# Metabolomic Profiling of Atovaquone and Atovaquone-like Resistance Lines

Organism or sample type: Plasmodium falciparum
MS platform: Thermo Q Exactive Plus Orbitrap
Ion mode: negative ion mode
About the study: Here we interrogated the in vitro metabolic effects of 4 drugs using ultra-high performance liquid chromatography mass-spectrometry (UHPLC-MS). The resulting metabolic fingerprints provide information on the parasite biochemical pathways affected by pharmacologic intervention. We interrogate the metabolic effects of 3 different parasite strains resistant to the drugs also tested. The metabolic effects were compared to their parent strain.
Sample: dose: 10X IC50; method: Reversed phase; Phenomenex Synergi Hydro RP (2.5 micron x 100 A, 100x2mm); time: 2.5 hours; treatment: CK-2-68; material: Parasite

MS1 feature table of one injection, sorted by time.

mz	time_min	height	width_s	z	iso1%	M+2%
165.035	8.14	9.1e4	25	-	-	-
195.043	8.15	1.3e5	26	-	-	-
322.045	8.16	2.3e5	7	1	11	-
157.012	8.16	1.6e5	9	-	-	-
149.043	8.17	2.1e5	22	-	-	-
162.996	8.17	1.8e5	19	-	-	-
155.011	8.17	1.7e5	26	-	-	-
119.032	8.17	1.5e5	24	1	16	-
109.008	8.17	1.3e5	26	-	-	-
208.983	8.19	9.4e4	27	-	-	-
130.957	8.19	9.4e4	26	-	-	-
102.957	8.20	1.1e5	24	-	-	-
116.894	8.23	3.3e5	7	-	-	-
178.844	8.23	2.4e5	6	-	-	-
180.842	8.23	2.3e5	7	-	-	-
178.894	8.23	9.5e4	7	-	-	-
160.922	8.23	9.5e4	6	-	-	-
114.896	8.24	4.0e5	7	-	-	-
118.891	8.24	1.5e5	6	-	-	-
176.896	8.24	1.1e5	6	-	-	-
162.920	8.24	9.2e4	5	-	-	-
142.917	8.24	8.9e4	7	-	-	-
260.976	8.26	1.5e5	18	-	-	-
299.006	8.27	6.2e5	16	1	9	-
265.050	8.27	3.2e5	6	1	9	41
209.004	8.27	2.8e5	16	-	-	-
327.020	8.27	2.6e5	5	-	-	-
329.018	8.27	2.6e5	5	1	12	-
305.023	8.27	1.8e5	15	-	-	-
284.990	8.27	1.2e5	16	-	-	-
198.976	8.27	1.1e5	21	-	-	-
186.046	8.27	9.2e4	17	-	-	-
202.987	8.28	5.3e5	22	-	-	-
254.959	8.28	2.1e5	22	-	-	-
157.012	8.28	1.6e5	4	-	-	-
283.070	8.29	3.3e5	6	-	-	-
143.991	8.29	1.2e5	13	-	-	-
285.067	8.29	1.1e5	5	-	-	-
125.023	8.29	9.8e4	21	-	-	-
253.031	8.29	9.3e4	21	-	-	-
329.097	8.29	9.0e4	6	-	-	-
160.999	8.30	6.1e5	19	-	-	-
164.957	8.30	1.9e5	18	-	-	-
181.009	8.30	9.4e4	13	-	-	-
261.029	8.31	1.3e5	18	-	-	-
129.015	8.32	1.1e5	2	-	-	-
175.097	8.32	9.1e4	46	-	-	-
251.071	8.33	2.6e5	5	1	9	-
115.040	8.34	2.1e5	31	-	-	-
201.017	8.34	1.7e5	45	-	-	-
122.033	8.34	9.3e4	9	-	-	-
364.035	8.35	2.7e5	12	-	-	-
426.036	8.35	2.5e5	14	-	-	-
306.130	8.36	1.3e5	9	-	-	-
491.086	8.38	1.5e5	8	-	-	-
253.060	8.39	2.5e5	8	-	-	-
342.053	8.39	1.6e5	9	1	17	38
711.138	8.39	1.5e5	9	1	25	-
405.057	8.39	1.5e5	11	1	23	-
307.075	8.41	6.4e5	8	-	-	-
187.072	8.41	1.1e5	8	-	-	-
329.062	8.42	3.9e5	12	-	-	-
272.089	8.42	2.7e5	8	-	-	-
406.002	8.43	3.2e5	9	1	11	-
330.054	8.43	1.7e5	12	-	-	-
288.066	8.43	9.0e4	8	-	-	-
404.045	8.45	3.3e5	13	-	-	-
306.021	8.45	1.5e5	3	-	-	-
651.107	8.45	1.0e5	10	1	27	-
229.012	8.46	4.5e5	16	1	7	-
215.033	8.46	2.0e5	9	-	-	-
157.087	8.46	1.7e5	91	-	-	-
322.045	8.48	1.7e5	9	1	14	-
410.062	8.48	1.3e5	15	1	17	-
162.931	8.48	1.1e5	18	-	-	-
129.015	8.50	1.0e5	4	-	-	-
109.008	8.52	1.1e5	15	-	-	-
159.103	8.53	6.2e5	89	-	-	-
128.035	8.53	2.6e5	22	-	-	-
112.986	8.53	2.4e5	52	-	-	-
146.983	8.53	2.0e5	16	-	-	-
149.043	8.53	2.0e5	16	-	-	-
195.099	8.53	1.8e5	17	-	-	-
119.032	8.53	1.2e5	17	-	-	-
215.054	8.53	1.1e5	18	-	-	-
204.124	8.57	3.1e5	32	-	-	-
94.925	8.57	1.2e5	15	-	-	-
229.069	8.58	1.5e5	18	-	-	-
216.928	8.58	1.3e5	16	-	-	-
198.054	8.58	1.2e5	17	-	-	-
196.092	8.59	6.3e5	18	1	10	-
92.928	8.59	1.8e5	15	-	-	-
284.155	8.59	1.0e5	17	-	-	-
291.008	8.59	9.8e4	14	-	-	-
154.928	8.60	5.1e5	16	-	-	-
156.991	8.60	3.1e5	52	-	-	-
135.045	8.60	1.8e5	47	-	-	-
164.957	8.60	1.7e5	17	-	-	-
156.925	8.60	1.7e5	16	-	-	-
149.061	8.60	1.3e5	87	-	-	-
